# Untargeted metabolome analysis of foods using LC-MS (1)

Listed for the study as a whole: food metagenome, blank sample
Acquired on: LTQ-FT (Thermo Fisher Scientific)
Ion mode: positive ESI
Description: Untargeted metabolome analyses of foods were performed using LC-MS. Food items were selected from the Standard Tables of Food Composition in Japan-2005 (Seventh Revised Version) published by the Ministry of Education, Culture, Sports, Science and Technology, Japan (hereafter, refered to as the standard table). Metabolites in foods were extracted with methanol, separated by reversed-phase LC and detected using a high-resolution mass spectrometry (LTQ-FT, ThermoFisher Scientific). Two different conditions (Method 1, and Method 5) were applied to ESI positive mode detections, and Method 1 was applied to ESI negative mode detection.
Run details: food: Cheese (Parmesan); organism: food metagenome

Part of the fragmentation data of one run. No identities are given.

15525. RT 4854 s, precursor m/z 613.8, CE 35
strong (>30%): 443.4 595.7 596.5
medium (5-30%): 283.5 314.0 323.3 328.1 399.2 419.2 493.5 509.4 517.7 547.0 554.2 568.3 569.4 597.5 604.4

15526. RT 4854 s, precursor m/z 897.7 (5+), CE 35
strong (>30%): 1943.2 1976.1 1986.2 1987.7
medium (5-30%): 874.2 1894.9 1906.0 1935.0 1936.7 1946.2 1949.3 1956.4 1972.7 1974.6 1978.6 1980.1 1997.1 1999.6

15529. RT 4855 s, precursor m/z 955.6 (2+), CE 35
strong (>30%): 683.1 819.1
medium (5-30%): 478.4 613.5 810.1 936.9 937.6 1243.7 1364.7 1395.8 1479.8 1480.9 1637.0 1638.0 1668.2 1871.6 1900.2 1910.9

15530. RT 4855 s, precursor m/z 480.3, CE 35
strong (>30%): 339.4 462.3
medium (5-30%): 337.2 338.4 461.3 463.2
weak (<5%): 418.1

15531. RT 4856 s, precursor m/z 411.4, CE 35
strong (>30%): 348.2
medium (5-30%): 365.3 393.4

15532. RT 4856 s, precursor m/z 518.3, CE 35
strong (>30%): 500.4
medium (5-30%): 184.0

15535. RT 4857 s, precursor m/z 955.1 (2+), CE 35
strong (>30%): 818.9 819.5 1636.8 1837.3 1876.4
medium (5-30%): 604.4 682.9 937.2 1140.7 1244.0 1364.7 1365.6 1395.7 1480.0 1480.9 1637.9 1667.9 1669.0

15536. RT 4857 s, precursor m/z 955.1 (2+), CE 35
strong (>30%): 683.6 819.8 820.6 1482.0 1638.9 1894.9
medium (5-30%): 667.6 937.8 1141.7 1365.8 1481.1 1482.8 1638.1 1669.9 1853.1 1864.3 1887.0 1889.7

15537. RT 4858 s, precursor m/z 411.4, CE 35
strong (>30%): 348.4
medium (5-30%): 146.9 251.0 347.7 365.4 368.5 375.4 393.5 394.4 402.9
weak (<5%): 247.9 380.4

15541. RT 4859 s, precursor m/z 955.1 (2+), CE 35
strong (>30%): 623.1 683.2 819.4 820.1 937.9 1028.8 1365.8 1481.8 1638.6 1871.0 1879.0 1889.2
medium (5-30%): 802.4 1209.2 1245.7 1869.7 1882.2 1883.4

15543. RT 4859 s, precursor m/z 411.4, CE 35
strong (>30%): 348.3
medium (5-30%): 365.3 393.5

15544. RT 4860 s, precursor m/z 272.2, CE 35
strong (>30%): 118.0 254.1
medium (5-30%): 226.0
